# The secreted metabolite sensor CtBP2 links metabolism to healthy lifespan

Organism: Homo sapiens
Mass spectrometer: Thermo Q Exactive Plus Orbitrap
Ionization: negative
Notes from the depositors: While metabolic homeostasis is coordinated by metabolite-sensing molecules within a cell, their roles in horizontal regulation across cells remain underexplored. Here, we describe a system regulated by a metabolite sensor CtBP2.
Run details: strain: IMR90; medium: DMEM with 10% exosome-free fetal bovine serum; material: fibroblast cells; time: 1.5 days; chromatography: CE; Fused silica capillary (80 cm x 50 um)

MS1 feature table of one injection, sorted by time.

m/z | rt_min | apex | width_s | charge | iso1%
510.979 | 13.01 | 5.3e3 | 10 | - | -
289.995 | 13.02 | 5.0e3 | 6 | - | -
181.072 | 13.03 | 3.2e4 | 13 | - | -
510.477 | 13.03 | 1.8e4 | 10 | - | -
76.970 | 13.03 | 2.0e4 | 9 | - | -
272.000 | 13.04 | 1.8e4 | 6 | - | -
369.976 | 13.04 | 9.1e3 | 6 | - | -
75.561 | 13.06 | 1.9e4 | 3 | - | -
158.925 | 13.06 | 1.5e4 | 43 | - | -
98.974 | 13.06 | 8.7e3 | 10 | - | -
108.996 | 13.07 | 3.6e4 | 3 | - | -
94.981 | 13.08 | 5.2e4 | 6 | - | -
76.970 | 13.08 | 2.0e4 | 10 | - | -
409.145 | 13.12 | 5.8e3 | 83 | - | -
176.936 | 13.13 | 4.2e4 | 10 | - | -
181.072 | 13.14 | 2.8e4 | 3 | - | -
94.981 | 13.15 | 4.7e4 | 7 | - | -
190.018 | 13.15 | 2.2e4 | 3 | - | -
145.050 | 13.17 | 7.5e3 | 6 | - | -
112.040 | 13.18 | 2.6e4 | 5 | 1 | 6
80.963 | 13.18 | 5.4e3 | 22 | - | -
144.992 | 13.18 | 5.0e3 | 48 | - | -
181.072 | 13.20 | 3.4e4 | 10 | - | -
287.995 | 13.20 | 3.2e4 | 6 | 1 | 7
190.018 | 13.20 | 3.1e4 | 5 | 1 | 7
385.971 | 13.20 | 1.3e4 | 7 | - | -
98.974 | 13.21 | 8.5e3 | 4 | - | -
207.012 | 13.23 | 5.3e3 | 25 | - | -
272.000 | 13.25 | 1.8e4 | 10 | - | -
76.970 | 13.25 | 1.7e4 | 3 | - | -
155.002 | 13.25 | 1.4e4 | 38 | - | -
369.976 | 13.25 | 6.5e3 | 10 | - | -
176.936 | 13.28 | 4.5e4 | 5 | - | -
174.947 | 13.28 | 4.4e4 | 10 | - | -
176.936 | 13.34 | 3.9e4 | 3 | - | -
241.012 | 13.34 | 5.4e3 | 6 | - | -
96.971 | 13.36 | 5.3e3 | 7 | - | -
75.562 | 13.37 | 2.0e4 | 22 | - | -
174.947 | 13.39 | 4.1e4 | 5 | - | -
96.960 | 13.39 | 9.5e3 | 3 | - | -
